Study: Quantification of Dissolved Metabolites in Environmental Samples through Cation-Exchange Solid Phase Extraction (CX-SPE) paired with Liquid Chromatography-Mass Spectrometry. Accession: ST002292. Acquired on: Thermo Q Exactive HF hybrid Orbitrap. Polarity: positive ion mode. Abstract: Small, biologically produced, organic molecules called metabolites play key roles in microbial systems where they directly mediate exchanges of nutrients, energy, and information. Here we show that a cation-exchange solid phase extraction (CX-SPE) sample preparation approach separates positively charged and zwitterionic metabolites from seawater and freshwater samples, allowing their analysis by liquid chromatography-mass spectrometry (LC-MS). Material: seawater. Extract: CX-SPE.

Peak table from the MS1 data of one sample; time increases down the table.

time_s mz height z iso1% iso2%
995 126.970 3.7e4 - - -
997 213.094 1.4e4 - - -
999 232.998 1.8e4 - - -
1000 250.025 2.7e4 - - -
1000 254.980 1.9e4 - - -
1000 276.962 1.6e4 - - -
1004 304.900 3.1e4 - - -
1009 133.097 3.5e4 - - -
1014 70.066 6.6e4 - - -
1014 112.062 3.8e4 - - -
1015 108.045 1.6e4 - - -
1016 506.852 1.6e4 - - -
1016 391.961 1.5e4 - - -
1017 212.074 4.6e4 - - -
1017 382.877 3.2e4 - - -
1017 344.892 3.1e4 - - -
1017 148.112 1.4e4 - - -
1018 70.041 1.6e4 - - -
1021 180.109 2.1e4 - - -
1021 77.039 1.7e4 - - -
1021 97.051 1.5e4 - - -
1026 224.881 1.6e4 - - -
1027 105.045 4.0e4 - - -
1030 105.045 3.7e4 - - -
1033 322.910 5.2e4 - - -
1034 105.045 4.0e4 - - -
1034 515.988 1.5e4 - - -
1038 268.250 1.5e4 - - -
1040 401.887 2.0e4 - - -
1043 105.045 3.4e4 - - -
1047 155.087 5.5e4 - - -
1047 105.045 3.7e4 - - -
1052 404.859 2.1e4 - - -
1053 366.874 1.6e4 - - -
1053 144.934 1.4e4 - - -
1057 400.888 7.3e4 - - -
1057 105.045 3.7e4 - - -
1057 244.933 3.4e4 - - -
1057 266.915 3.0e4 - - -
1058 422.869 4.1e4 1 29 -
1063 105.045 3.9e4 - - -
1064 176.139 1.6e4 - - -
1066 105.045 3.9e4 - - -
1070 396.916 3.0e4 - - -
1071 399.891 2.2e4 - - -
1073 61.068 3.7e4 - - -
1074 105.045 3.8e4 - - -
1082 112.062 4.8e4 - - -
1083 97.051 1.6e4 - - -
1089 70.041 1.6e4 - - -
1090 108.045 1.6e4 - - -
1094 444.852 1.5e4 - - -
1095 482.837 1.5e4 - - -
1099 321.914 1.5e4 - - -
1103 105.045 3.8e4 - - -
1111 278.903 3.4e4 - - -
1111 144.934 1.5e4 - - -
1115 314.018 1.6e4 - - -
1120 102.034 1.5e4 - - -
1121 105.045 3.7e4 - - -
1121 108.045 1.5e4 - - -
1128 105.045 3.7e4 - - -
1131 300.885 3.5e4 - - -
1140 80.948 5.9e4 - - -
1140 61.061 4.9e4 - - -
1143 105.045 3.2e4 - - -
1166 104.071 1.1e5 - - -
1166 140.021 1.4e4 - - -
1167 486.865 1.6e4 - - -
1169 105.045 3.2e4 - - -
1169 334.944 1.5e4 - - -
1172 97.051 1.4e4 - - -
1175 134.071 1.6e4 - - -
1176 95.050 9.4e4 - - -
1179 105.045 3.1e4 - - -
1181 402.883 3.8e4 - - -
1183 111.081 1.5e4 - - -
1184 166.975 4.3e4 - - -
1184 105.045 2.8e4 - - -
1187 175.119 3.0e4 - - -
1191 105.045 3.0e4 - - -
1192 353.936 1.5e4 - - -
1195 105.045 2.8e4 - - -
1197 143.154 1.5e4 - - -
1198 105.045 3.0e4 - - -
1200 164.930 4.5e4 - - -
1207 548.865 1.6e4 - - -
1209 162.929 5.4e4 - - -
1210 112.062 6.0e4 - - -
1210 97.051 1.8e4 - - -
1210 134.097 1.6e4 - - -
1210 89.060 1.5e4 - - -
1210 144.081 1.4e4 - - -
1211 120.056 3.0e4 - - -
1211 107.061 2.5e4 - - -
1211 70.041 2.1e4 - - -
1211 108.081 1.5e4 - - -
1213 322.867 1.5e4 - - -
1213 86.097 1.5e4 - - -
1214 328.843 1.9e4 - - -
1214 84.081 1.7e4 - - -
1215 220.925 1.9e4 - - -
1215 227.212 1.5e4 - - -
1216 240.918 2.7e4 - - -
1217 108.045 2.2e4 - - -
1217 103.956 2.0e4 - - -
1217 536.165 1.4e4 - - -
1219 167.154 1.4e4 - - -
1220 290.884 3.2e4 - - -
1222 105.045 3.0e4 - - -
1223 186.912 4.9e4 - - -
1223 294.874 2.0e4 - - -
1223 416.842 1.6e4 - - -
1225 382.849 1.4e4 - - -
1227 202.933 3.5e4 - - -
1228 78.956 4.6e4 - - -
1229 140.959 3.9e4 - - -
1229 82.945 2.3e4 - - -
1229 299.258 1.5e4 - - -
1231 181.034 1.1e5 - - -
1231 158.986 1.6e4 - - -
1231 102.034 1.5e4 - - -
1232 332.869 2.6e4 - - -
1232 115.964 2.0e4 - - -
1232 140.021 1.4e4 - - -
1233 340.882 8.3e4 - - -
1233 296.053 4.3e4 - - -
1233 376.849 4.1e4 - - -
1233 164.067 1.8e4 - - -
1233 274.936 1.8e4 - - -
1233 227.211 1.4e4 - - -
1234 130.958 2.7e4 - - -
1236 402.016 2.2e4 - - -
1237 244.906 2.7e4 - - -
1238 446.846 2.4e4 - - -
1241 310.877 8.7e4 - - -
1242 145.076 9.0e4 - - -
1242 362.023 3.6e4 - - -
1242 212.936 1.5e4 - - -
1242 224.100 1.5e4 - - -
1242 65.027 1.4e4 - - -
1244 105.045 3.0e4 - - -
1244 212.033 7.5e4 - - -
1245 452.881 1.7e4 - - -
1245 86.072 1.4e4 - - -
1246 286.859 2.6e4 - - -
1246 486.865 1.7e4 - - -
1246 474.268 1.4e4 - - -
1247 252.025 2.7e4 - - -
1249 60.067 9.3e4 - - -
1250 357.990 1.4e4 - - -
1255 116.002 2.6e4 - - -
1256 424.864 2.3e4 - - -
1256 416.373 1.8e4 - - -
1260 142.948 2.6e4 - - -
1261 119.040 3.6e4 - - -
1262 285.229 1.8e4 - - -
1262 353.936 1.5e4 - - -
1263 156.991 4.0e4 - - -
1263 164.971 1.7e4 - - -
1264 143.040 1.0e5 - - -
1264 96.958 3.4e4 - - -
1264 203.956 2.7e4 - - -
1264 299.258 1.5e4 - - -
1265 250.892 5.2e4 - - -
1265 223.977 1.9e4 - - -
1265 141.983 1.7e4 - - -
1265 209.013 1.5e4 - - -
1266 178.986 3.1e4 - - -
1267 226.905 4.6e4 - - -
1267 207.018 3.1e4 - - -
1267 186.953 2.1e4 - - -
1268 208.934 3.3e4 - - -
1268 210.930 1.8e4 - - -
1268 270.909 1.6e4 - - -
1269 139.988 4.1e4 - - -
1270 105.045 2.6e4 - - -
1271 143.154 2.1e4 - - -
1271 124.039 1.8e4 - - -
1271 200.968 1.7e4 - - -
1272 214.984 1.9e4 - - -
1274 230.916 4.8e4 - - -
1274 232.912 2.1e4 - - -
1275 184.920 3.3e4 - - -
1275 194.997 2.0e4 - - -
1275 273.146 1.5e4 - - -
1275 151.050 1.5e4 - - -
1277 193.002 3.2e4 - - -
1278 167.154 1.6e4 - - -
1279 139.123 5.9e4 - - -
1280 326.852 1.9e4 - - -
1281 202.922 9.5e4 - - -
1281 129.957 4.3e4 - - -
1281 198.001 2.4e4 - - -
1281 365.207 1.4e4 - - -
1282 157.029 2.8e4 - - -
1282 136.950 2.6e4 - - -
1282 374.904 2.5e4 - - -
1282 526.884 2.4e4 - - -
1282 98.061 2.1e4 - - -
